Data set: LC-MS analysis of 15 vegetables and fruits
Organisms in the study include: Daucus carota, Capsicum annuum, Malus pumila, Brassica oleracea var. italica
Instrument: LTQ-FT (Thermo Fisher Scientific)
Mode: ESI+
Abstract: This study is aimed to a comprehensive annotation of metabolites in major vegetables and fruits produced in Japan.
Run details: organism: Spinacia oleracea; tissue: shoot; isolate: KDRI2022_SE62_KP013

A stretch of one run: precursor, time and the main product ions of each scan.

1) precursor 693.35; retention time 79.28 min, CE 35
<mz_values>259.18 293.12 297.23 356.36 427.23 455.20 457.94 468.28 470.96 490.31 509.17 510.13 511.42 530.39 531.42 555.17 605.51 632.20 633.40 644.32 657.12 659.74 660.52 663.11 673.85 674.59 675.56 676.32</mz_values>
<intensity_values>12 17 12 16 12 17 12 12 19 12 13 15 37 11 30 15 18 34 26 11 20 12 16 29 19 100 32 19</intensity_values>

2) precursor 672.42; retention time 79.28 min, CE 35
<mz_values>295.17 343.41 361.01 362.39 366.46 373.36 381.21 422.04 473.84 493.97 502.98 506.35 510.36 531.57 536.27 597.31 611.30 613.31 623.27 627.15 629.19 637.29 641.21 646.26 648.90 655.10 655.95</mz_values>
<intensity_values>4 5 4 7 4 5 11 6 7 5 7 6 7 5 8 7 7 10 15 7 5 12 100 7 7 56 7</intensity_values>

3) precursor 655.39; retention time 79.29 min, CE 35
<mz_values>383.52 385.14 426.49 491.51 495.19 501.01 503.23 520.25 521.26 533.26 535.43 542.71 545.68 547.13 567.40 576.14 597.29 605.46 621.35 624.15 625.62 638.22 639.23</mz_values>
<intensity_values>9 5 5 6 5 5 5 8 8 4 10 6 6 6 4 11 15 5 23 14 5 100 13</intensity_values>

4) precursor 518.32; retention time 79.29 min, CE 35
<mz_values>183.96 500.34</mz_values>
<intensity_values>46 100</intensity_values>

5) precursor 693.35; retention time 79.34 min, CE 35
<mz_values>251.16 279.12 319.22 326.11 360.14 427.26 455.12 459.49 479.35 529.40 535.52 552.43 585.08 594.20 595.78 602.48 618.82 625.55 632.06 633.00 646.28 650.13 660.20 661.35 665.32 674.52 675.13 676.08</mz_values>
<intensity_values>26 46 34 25 55 36 100 25 29 34 42 49 37 36 42 43 29 26 40 34 48 24 26 64 22 50 92 83</intensity_values>

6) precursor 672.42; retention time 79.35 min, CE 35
<mz_values>237.24 263.34 289.20 313.78 317.28 330.92 360.07 476.27 478.24 484.17 493.26 520.33 521.22 536.20 543.29 547.01 551.71 570.25 579.40 599.16 613.25 617.44 623.07 637.29 638.34 640.48 641.29 655.23</mz_values>
<intensity_values>9 8 5 6 8 7 8 18 6 5 8 6 9 12 7 5 10 6 6 19 17 7 15 6 6 6 98 100</intensity_values>

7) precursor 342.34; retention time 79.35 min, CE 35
<mz_values>283.20</mz_values>
<intensity_values>100</intensity_values>

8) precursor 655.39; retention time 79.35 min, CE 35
<mz_values>240.26 241.96 291.17 327.19 334.92 337.06 341.13 345.00 359.14 398.25 427.51 476.19 495.25 508.19 544.57 553.41 582.44 596.25 597.32 606.57 610.21 613.57 620.57 624.11 628.41 631.27 638.30 639.10</mz_values>
<intensity_values>7 8 12 8 8 8 8 8 11 15 15 16 11 12 18 12 8 35 17 9 9 13 14 26 20 25 100 12</intensity_values>

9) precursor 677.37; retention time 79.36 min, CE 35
<mz_values>365.18 515.36 516.42</mz_values>
<intensity_values>7 100 15</intensity_values>

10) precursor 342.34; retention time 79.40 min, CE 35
<mz_values>283.26</mz_values>
<intensity_values>100</intensity_values>

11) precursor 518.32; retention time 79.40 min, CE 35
<mz_values>183.94 500.34</mz_values>
<intensity_values>44 100</intensity_values>

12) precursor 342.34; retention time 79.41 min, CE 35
<mz_values>283.24 284.28 325.20</mz_values>
<intensity_values>100 96 27</intensity_values>

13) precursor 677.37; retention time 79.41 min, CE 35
<mz_values>365.16 515.39 516.29</mz_values>
<intensity_values>7 100 18</intensity_values>

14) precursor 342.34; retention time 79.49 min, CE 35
<mz_values>283.25</mz_values>
<intensity_values>100</intensity_values>

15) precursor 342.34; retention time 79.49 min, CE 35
<mz_values>283.28 284.26 325.20</mz_values>
<intensity_values>100 91 19</intensity_values>

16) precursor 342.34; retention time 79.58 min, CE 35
<mz_values>283.26 284.27 325.26</mz_values>
<intensity_values>79 100 37</intensity_values>

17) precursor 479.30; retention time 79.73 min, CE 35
<mz_values>337.26 338.23 461.14</mz_values>
<intensity_values>12 68 100</intensity_values>

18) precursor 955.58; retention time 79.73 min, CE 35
<mz_values>337.25 460.20 478.23 937.38</mz_values>
<intensity_values>18 15 100 8</intensity_values>

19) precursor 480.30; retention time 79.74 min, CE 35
<mz_values>337.33 338.29 339.27 460.23 461.34 462.19</mz_values>
<intensity_values>24 32 64 5 39 100</intensity_values>

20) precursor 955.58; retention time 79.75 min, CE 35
<mz_values>337.07 338.28 460.26 461.24 478.19 479.26 893.31 937.75</mz_values>
<intensity_values>16 4 17 6 100 64 5 7</intensity_values>

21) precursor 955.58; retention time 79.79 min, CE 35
<mz_values>337.34 460.26 478.24</mz_values>
<intensity_values>18 13 100</intensity_values>

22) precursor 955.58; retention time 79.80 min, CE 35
<mz_values>337.09 338.43 460.28 461.17 478.27 479.25 824.99 882.29 930.30 938.08</mz_values>
<intensity_values>13 7 14 22 100 72 6 5 6 22</intensity_values>

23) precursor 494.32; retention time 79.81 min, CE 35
<mz_values>183.97 476.32</mz_values>
<intensity_values>38 100</intensity_values>

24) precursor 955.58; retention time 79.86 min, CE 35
<mz_values>337.18 460.28 478.26</mz_values>
<intensity_values>12 12 100</intensity_values>

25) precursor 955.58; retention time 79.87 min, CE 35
<mz_values>337.30 338.36 460.17 461.37 478.17 479.30</mz_values>
<intensity_values>9 5 13 7 100 61</intensity_values>

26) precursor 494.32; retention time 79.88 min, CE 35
<mz_values>183.99 476.39</mz_values>
<intensity_values>40 100</intensity_values>

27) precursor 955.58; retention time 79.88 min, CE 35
<mz_values>306.50 337.33 338.11 339.07 431.26 460.19 477.97 479.31 480.20 481.32 563.31 825.45 869.50 921.28</mz_values>
<intensity_values>8 15 16 6 6 7 88 100 42 7 6 13 6 6</intensity_values>

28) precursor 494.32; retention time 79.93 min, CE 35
<mz_values>184.05 476.39</mz_values>
<intensity_values>38 100</intensity_values>

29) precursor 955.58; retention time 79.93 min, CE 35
<mz_values>337.37 338.48 437.22 460.36 461.09 478.23 479.32 480.30 499.26 560.15 777.26 778.50 895.03</mz_values>
<intensity_values>23 18 4 11 4 100 97 56 6 4 14 4 9</intensity_values>

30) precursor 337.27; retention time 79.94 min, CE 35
<mz_values>104.85 106.92 109.02 118.91 121.03 123.03 131.08 133.01 135.02 137.04 144.99 147.02 149.04 161.09 163.02 171.07 175.12 176.96 189.00 191.19 203.20 235.19 245.16 263.25 277.27 283.17 301.20 319.25</mz_values>
<intensity_values>20 33 23 29 52 17 16 22 45 15 22 28 34 25 31 15 26 29 23 16 15 14 16 37 17 13 24 100</intensity_values>
